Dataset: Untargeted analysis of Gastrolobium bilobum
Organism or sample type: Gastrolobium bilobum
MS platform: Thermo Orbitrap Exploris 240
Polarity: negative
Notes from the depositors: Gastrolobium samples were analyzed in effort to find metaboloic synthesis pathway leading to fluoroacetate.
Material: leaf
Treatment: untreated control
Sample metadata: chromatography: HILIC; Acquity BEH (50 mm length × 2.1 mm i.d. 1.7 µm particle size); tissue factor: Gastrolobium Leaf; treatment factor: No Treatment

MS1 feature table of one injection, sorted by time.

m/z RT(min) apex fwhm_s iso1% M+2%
367.9066 2.04 2.3e5 6 20 -
210.9836 2.04 7.2e4 5 - -
146.0347 2.04 6.3e4 10 - -
234.0231 2.04 5.4e4 5 - -
146.9660 2.04 2.6e5 5 - -
269.0879 2.04 7.0e4 1 - -
220.0075 2.04 4.8e4 2 - -
357.1041 2.04 8.6e4 1 - -
290.9711 2.04 8.7e4 5 - -
271.0685 2.05 1.1e5 1 - -
277.0372 2.05 7.5e4 2 - -
395.0186 2.05 6.7e4 1 - -
247.9600 2.05 6.0e4 2 - -
217.0830 2.05 1.1e5 1 - -
344.0402 2.05 3.2e5 1 18 -
319.0648 2.05 9.1e4 2 - -
366.0223 2.05 6.1e4 1 - -
405.1015 2.05 2.4e5 1 - -
135.0299 2.05 1.5e5 4 - -
288.9547 2.05 5.4e4 2 - -
201.0017 2.06 6.4e4 5 - -
225.0616 2.06 5.1e4 2 - -
290.9810 2.06 5.0e4 2 - -
327.0311 2.06 2.1e5 2 - -
273.9787 2.06 8.0e4 2 - -
133.0142 2.06 5.1e5 3 - -
68.9959 2.06 1.3e5 4 - -
383.1197 2.06 9.6e4 1 - -
230.9983 2.06 7.1e4 2 - -
346.9785 2.06 6.2e4 8 - -
321.0831 2.06 6.1e4 1 - -
347.0592 2.06 5.2e4 2 - -
80.0016 2.06 5.1e4 1 - -
226.9963 2.06 6.6e4 1 - -
182.9803 2.06 5.6e4 1 - -
371.1195 2.07 1.0e5 2 - -
421.1289 2.07 1.0e5 1 - -
182.9788 2.07 9.1e4 2 - -
305.0127 2.07 1.2e5 6 - -
331.9839 2.07 6.3e4 2 - -
524.0928 2.07 5.3e4 1 - -
209.0667 2.07 4.6e5 8 - -
591.0768 2.07 7.5e4 1 - -
320.0922 2.07 3.2e5 1 - -
59.2418 2.07 1.8e5 1 - -
461.1507 2.07 4.6e4 1 - -
173.9261 2.08 1.9e5 2 - -
185.9474 2.08 1.2e5 1 - -
143.9521 2.08 1.1e5 2 - -
173.0092 2.08 9.9e4 2 - -
417.1250 2.08 9.6e4 2 - -
203.9367 2.08 8.7e4 1 - -
536.1803 2.08 8.1e4 1 - -
449.1406 2.08 6.6e4 1 - -
409.0964 2.08 5.6e4 2 - -
551.1830 2.08 5.4e5 1 22 -
233.9297 2.08 5.2e5 1 - -
482.0370 2.08 2.7e5 1 - -
400.0919 2.08 2.1e5 2 26 -
186.9341 2.08 1.1e5 1 - -
129.9364 2.08 1.0e5 1 - -
175.9418 2.08 7.5e4 1 - -
267.9529 2.08 7.4e4 2 - -
52.7926 2.08 5.7e4 1 - -
193.0354 2.08 4.4e4 5 - -
477.1467 2.08 5.5e5 2 18 -
729.2307 2.08 5.5e5 1 28 -
521.1724 2.08 3.2e5 2 20 -
50.5672 2.08 2.5e5 2 - -
188.9417 2.08 2.3e5 1 - -
98.9068 2.08 1.4e5 2 - -
550.0244 2.08 1.4e5 2 - -
249.9422 2.08 1.4e5 1 - -
642.0354 2.08 1.3e5 2 - -
349.8670 2.08 1.2e5 1 - -
157.9314 2.08 1.0e5 1 - -
96.7796 2.08 9.3e4 1 - -
436.0312 2.08 8.2e4 1 - -
429.1248 2.08 7.4e4 1 - -
415.1092 2.08 7.3e4 1 - -
660.0455 2.08 6.9e4 1 - -
189.9403 2.08 6.3e4 1 - -
391.8713 2.08 4.9e4 1 - -
448.1390 2.09 2.4e5 2 - -
457.1066 2.09 2.2e5 2 - -
431.1406 2.09 1.9e5 2 - -
227.0578 2.09 1.3e5 3 - -
439.0070 2.09 1.1e5 1 - -
441.0050 2.09 8.7e4 1 - -
237.0253 2.09 6.5e4 2 - -
459.1357 2.09 5.9e4 1 - -
132.8677 2.09 4.3e5 1 - -
59.2419 2.09 2.1e5 1 - -
161.0456 2.09 7.1e4 2 - -
59.3533 2.09 4.6e4 1 - -
401.1303 2.09 3.0e5 1 - -
441.0337 2.09 1.9e5 2 - -
99.0088 2.09 8.7e4 5 - -
509.0213 2.09 7.0e4 1 - -
469.1178 2.09 1.1e5 1 - -
471.0756 2.09 6.5e4 2 - -
142.8967 2.09 5.4e4 1 - -
523.0894 2.10 2.9e5 1 - -
418.1202 2.10 1.4e5 1 - -
547.1878 2.10 1.3e5 1 - -
601.1593 2.10 7.0e4 1 - -
114.9899 2.10 4.6e4 2 - -
394.8907 2.10 1.1e5 2 - -
204.0855 2.10 9.3e4 2 - -
182.9991 2.10 9.3e4 4 - -
399.9712 2.10 6.1e4 2 - -
359.1196 2.10 5.1e5 1 13 -
427.1071 2.10 3.5e5 1 21 -
313.1140 2.10 2.5e5 1 - -
349.0908 2.10 1.6e5 1 - -
316.9479 2.10 1.1e5 2 - -
477.1042 2.10 7.5e4 0 - -
435.8942 2.10 5.4e4 1 - -
376.1097 2.11 4.1e5 1 - -
281.0879 2.11 3.0e5 1 - -
326.9034 2.11 1.3e5 2 - -
349.0757 2.11 7.8e4 1 - -
395.0185 2.11 6.4e4 2 - -
349.8669 2.11 5.1e4 1 - -
351.0877 2.11 4.9e4 2 - -
327.0311 2.11 2.6e5 2 - -
367.9065 2.11 1.4e5 2 - -
227.0537 2.11 5.9e4 5 - -
189.9971 2.11 4.8e4 4 - -
210.8840 2.11 4.5e4 2 - -
371.1197 2.11 1.4e5 1 - -
213.0493 2.11 1.2e5 1 - -
384.9351 2.11 5.4e4 1 - -
145.0619 2.11 2.1e5 1 - -
248.9603 2.11 2.0e5 2 - -
225.0616 2.11 1.7e5 1 - -
197.9632 2.11 1.4e5 3 - -
129.9758 2.11 9.2e4 1 - -
281.0368 2.11 7.5e4 1 - -
215.0328 2.11 7.4e4 1 - -
293.0493 2.11 5.6e4 1 - -
405.1014 2.12 5.4e5 2 - -
68.9959 2.12 1.3e5 3 - -
207.0510 2.12 9.1e4 4 - -
319.0647 2.12 6.4e4 4 - -
276.0240 2.12 4.5e4 2 - -
96.9696 2.12 4.4e4 1 - -
191.0674 2.12 1.3e5 2 - -
182.9991 2.12 1.0e5 3 - -
313.0309 2.12 8.0e4 1 - -
249.0147 2.12 5.2e4 2 - -
365.0213 2.12 5.8e4 4 - -
245.0337 2.12 4.6e5 1 - -
446.1514 2.12 1.2e5 1 - -
191.0446 2.12 1.1e5 1 - -
290.9810 2.12 5.7e4 9 - -
231.9166 2.12 5.5e4 2 - -
332.9853 2.12 5.5e4 2 - -
175.0613 2.12 4.8e4 1 - -
288.0312 2.12 4.7e4 1 - -
96.0204 2.12 4.4e4 2 - -
172.0227 2.13 3.5e5 1 - -
318.0808 2.13 3.4e5 1 18 -
244.9634 2.13 2.8e5 1 - -
189.0129 2.13 2.5e5 1 - -
240.0102 2.13 1.9e5 1 - -
231.0599 2.13 1.7e5 1 - -
384.1230 2.13 1.4e5 2 34 -
203.9602 2.13 1.1e5 1 - -
290.9704 2.13 9.5e4 2 - -
307.9976 2.13 7.8e4 1 - -
375.9847 2.13 6.4e4 1 - -
237.0618 2.13 5.9e4 2 - -
418.1565 2.13 5.0e4 1 - -
289.0399 2.13 7.4e4 4 - -
227.9368 2.13 4.9e4 1 - -
243.0346 2.13 1.7e5 1 - -
311.0223 2.13 1.1e5 1 - -
405.0652 2.13 1.1e5 1 - -
367.1106 2.13 5.6e4 1 - -
157.9314 2.13 5.3e4 2 - -
258.0707 2.13 4.8e4 1 - -
143.9520 2.13 4.4e4 1 - -
175.0473 2.14 2.5e5 1 - -
215.9368 2.14 5.0e4 1 - -
132.0414 2.14 1.4e5 1 - -
325.0776 2.14 6.7e4 2 - -
383.0836 2.14 2.1e5 3 - -
287.0502 2.14 8.2e4 1 - -
289.0169 2.14 6.0e4 4 - -
90.9964 2.14 5.8e4 1 - -
186.9341 2.14 5.1e4 2 - -
285.0817 2.14 2.6e5 1 - -
353.0692 2.14 1.3e5 1 - -
323.1096 2.14 1.1e5 1 - -
421.0568 2.14 7.1e4 1 - -
91.0114 2.14 6.3e4 1 - -
363.0243 2.14 5.8e4 1 - -
317.0099 2.14 4.8e4 1 - -
271.9742 2.15 2.9e5 1 - -
267.0211 2.15 2.3e5 1 - -
273.9787 2.15 1.2e5 5 - -
273.0204 2.15 5.3e4 4 - -
408.8804 2.15 5.1e4 2 - -
413.0787 2.15 5.0e4 1 - -
345.0917 2.15 2.5e5 1 - -
216.0238 2.15 1.7e5 1 - -
402.9957 2.15 5.4e4 1 - -
461.1511 2.15 5.3e4 2 - -
298.9583 2.15 5.0e4 1 - -
209.0303 2.15 4.4e4 3 - -
335.0086 2.15 1.0e5 1 - -
230.9709 2.15 9.2e4 1 - -
68.9959 2.15 1.3e5 1 - -
250.0181 2.15 5.6e4 4 - -
227.0592 2.16 7.8e4 1 - -
146.9660 2.16 2.3e5 1 - -
394.8909 2.16 9.7e4 1 - -
249.0148 2.16 5.1e4 1 - -
66.0098 2.17 1.1e5 3 - -
331.9842 2.17 2.9e5 1 - -
254.0517 2.17 2.4e5 1 - -
337.0632 2.17 2.0e5 1 - -
347.0595 2.17 1.4e5 5 - -
325.0778 2.17 1.2e5 1 - -
302.0495 2.17 9.2e4 1 - -
355.0460 2.17 5.5e4 3 - -
354.9615 2.17 4.6e4 1 - -
233.9296 2.17 3.6e5 1 - -
315.0812 2.17 3.0e5 1 - -
305.0490 2.17 2.5e5 1 - -
390.8705 2.17 2.4e5 1 - -
128.0353 2.17 1.5e5 1 - -
359.0449 2.17 1.4e5 1 - -
217.9919 2.17 1.4e5 1 - -
245.9708 2.17 1.4e5 1 - -
338.1095 2.17 1.3e5 1 - -
188.9417 2.17 1.3e5 1 - -
317.0102 2.17 1.0e5 1 - -
313.9582 2.17 1.0e5 1 - -
286.9739 2.17 9.4e4 1 - -
249.9422 2.17 9.0e4 1 - -
168.0279 2.17 8.5e4 1 - -
231.0235 2.17 7.7e4 1 - -
371.9901 2.17 7.5e4 1 - -
369.0003 2.17 6.8e4 1 - -
186.9342 2.17 5.6e4 1 - -
157.9314 2.17 5.3e4 1 - -
227.9368 2.17 4.8e4 1 - -
422.9484 2.17 4.6e4 1 - -
214.0333 2.17 4.3e5 1 - -
115.0037 2.17 1.4e5 1 - -
360.0913 2.17 9.9e4 1 - -
436.9884 2.17 6.3e4 1 - -
347.0181 2.17 5.9e4 1 - -
174.0885 2.17 5.5e4 1 - -
251.9892 2.17 4.9e4 1 - -
299.9191 2.18 5.3e5 3 14 -
236.0152 2.18 4.4e5 1 - -
147.0299 2.18 2.4e5 1 - -
304.0028 2.18 1.6e5 1 - -
285.0827 2.18 1.2e5 1 - -
161.0456 2.18 7.8e4 2 - -
381.9455 2.18 7.6e4 1 - -
192.0537 2.18 5.2e4 1 - -
343.0457 2.18 1.8e5 1 - -
237.0616 2.18 7.7e4 3 - -
129.0193 2.18 7.5e4 1 - -
128.9596 2.18 6.3e4 6 - -
449.9331 2.18 5.4e4 1 - -
193.0354 2.18 4.4e4 4 - -
180.9731 2.18 1.7e5 5 - -
135.0299 2.18 1.4e5 1 - -
258.9159 2.18 1.7e5 5 - -
269.0878 2.18 1.2e5 2 - -
68.9958 2.18 1.1e5 1 - -
290.9523 2.18 1.0e5 7 - -
349.8673 2.18 4.5e4 5 - -
326.9034 2.19 1.9e5 4 - -
260.0470 2.19 8.5e4 4 - -
461.1513 2.19 7.5e4 1 - -
406.1048 2.19 6.6e4 3 - -
395.0183 2.19 4.6e4 4 - -
288.9546 2.20 1.2e5 10 - -
68.9958 2.20 1.2e5 1 - -
332.0836 2.20 7.9e4 1 - -
102.9488 2.20 5.2e4 5 - -
247.9600 2.20 6.8e4 4 - -
384.9354 2.20 6.7e4 4 - -
327.0310 2.20 2.2e5 4 - -
182.9778 2.20 1.1e5 6 - -
171.0064 2.20 9.2e4 1 - -
250.0181 2.20 4.7e4 4 - -
188.9331 2.20 4.7e4 2 - -
316.9479 2.20 1.2e5 4 - -
404.1046 2.20 1.1e5 2 - -
377.0858 2.20 6.0e4 1 - -
469.1175 2.21 6.3e4 1 - -
100.9049 2.21 4.7e4 2 - -
401.1299 2.21 1.3e5 1 - -
547.1874 2.21 6.5e4 1 - -
79.0176 2.21 5.0e4 2 - -
238.9938 2.21 4.8e4 1 - -
68.9959 2.21 1.2e5 2 - -
129.9758 2.21 1.2e5 4 - -
418.1206 2.21 7.4e4 1 - -
394.8907 2.21 1.2e5 4 - -
328.9039 2.22 5.3e4 3 - -
210.8841 2.22 4.8e4 5 - -
98.9068 2.22 9.0e4 4 - -
201.0017 2.22 7.5e4 6 - -
99.0088 2.22 4.9e4 3 - -
262.0569 2.22 5.6e5 2 12 -
330.0444 2.22 1.4e5 2 - -
129.9364 2.22 4.8e4 1 - -
229.0092 2.23 7.1e4 4 - -
91.0242 2.23 5.1e4 6 - -
317.0549 2.23 2.6e5 1 - -
243.0179 2.23 6.8e4 1 - -
226.8011 2.23 6.2e4 5 - -
406.1201 2.23 1.1e5 1 - -
343.1245 2.23 6.7e4 1 - -
457.1178 2.23 5.4e4 1 - -
183.0022 2.23 4.7e4 2 - -
146.9660 2.23 4.7e5 4 - -
389.1302 2.23 1.4e5 1 - -
68.9958 2.23 9.5e4 1 - -
146.0347 2.23 6.7e4 1 - -
182.9989 2.24 1.1e5 4 - -
222.9836 2.24 1.0e5 9 - -
379.1013 2.24 7.0e4 1 - -
180.8997 2.24 6.5e4 4 - -
535.1878 2.24 5.0e4 1 - -
260.9162 2.24 5.9e4 2 - -
197.9632 2.24 2.3e5 4 - -
290.9711 2.24 5.8e4 5 - -
228.9792 2.24 5.3e4 2 - -
195.0510 2.24 3.9e5 5 8 -
182.9780 2.24 1.2e5 4 - -
226.9964 2.24 8.2e4 5 - -
254.0153 2.25 9.7e4 2 - -
217.9919 2.25 9.0e4 2 - -
116.9285 2.25 8.2e4 2 - -
403.0468 2.25 8.2e4 1 - -
80.0016 2.25 5.5e4 1 - -
163.9857 2.25 5.2e4 2 - -
335.0597 2.25 2.5e5 1 - -
248.9219 2.25 1.9e5 2 - -
355.0460 2.25 1.4e5 2 - -
387.0311 2.25 1.4e5 1 - -
306.0766 2.25 1.2e5 1 - -
218.9652 2.25 9.3e4 3 - -
143.9520 2.25 6.4e4 2 - -
161.0455 2.25 5.9e4 4 - -
240.0806 2.25 4.8e4 3 - -
383.1197 2.25 5.5e5 1 17 -
305.0491 2.25 3.6e5 2 11 -
365.0490 2.25 1.8e5 1 - -
330.0680 2.25 1.2e5 1 - -
459.1354 2.25 9.2e4 1 - -
185.9473 2.25 8.0e4 2 - -
366.9971 2.25 6.9e4 1 - -
401.0938 2.25 6.3e4 1 - -
203.9367 2.25 7.7e4 2 - -
254.9265 2.26 6.3e4 2 - -
227.0602 2.26 8.5e4 5 - -
311.0152 2.26 5.1e4 1 - -
310.8875 2.26 4.8e4 1 - -
182.9990 2.26 1.1e5 4 - -
221.9028 2.26 5.5e4 1 - -
232.9448 2.26 9.7e4 2 - -
252.9731 2.26 6.3e4 2 - -
264.8819 2.27 7.8e4 2 - -
305.8850 2.27 6.2e4 2 - -
332.8695 2.27 5.6e4 2 - -
159.8868 2.27 5.4e4 6 - -
325.0777 2.27 2.6e5 1 - -
164.9570 2.27 2.1e5 2 - -
284.9160 2.27 1.2e5 1 - -
331.9843 2.27 2.5e5 1 - -
233.9361 2.27 2.3e5 2 - -
273.9421 2.27 1.6e5 1 - -
336.8873 2.27 1.5e5 1 - -
147.0299 2.27 1.5e5 2 - -
230.9127 2.27 1.1e5 1 - -
231.9165 2.27 1.1e5 2 - -
231.9469 2.27 9.5e4 2 - -
404.8742 2.27 5.8e4 1 - -
368.8243 2.27 5.1e4 1 - -
363.8759 2.27 5.0e4 2 - -
216.9285 2.27 3.1e5 4 - -
227.9368 2.27 2.3e5 1 - -
434.8643 2.27 1.4e5 1 - -
532.8411 2.27 1.1e5 3 - -
168.9812 2.28 5.2e5 2 - -
263.0174 2.28 1.3e5 3 - -
135.0299 2.28 6.1e4 4 - -
235.9031 2.28 4.4e4 3 - -
78.9590 2.28 1.2e5 1 - -
224.8035 2.28 9.9e4 4 - -
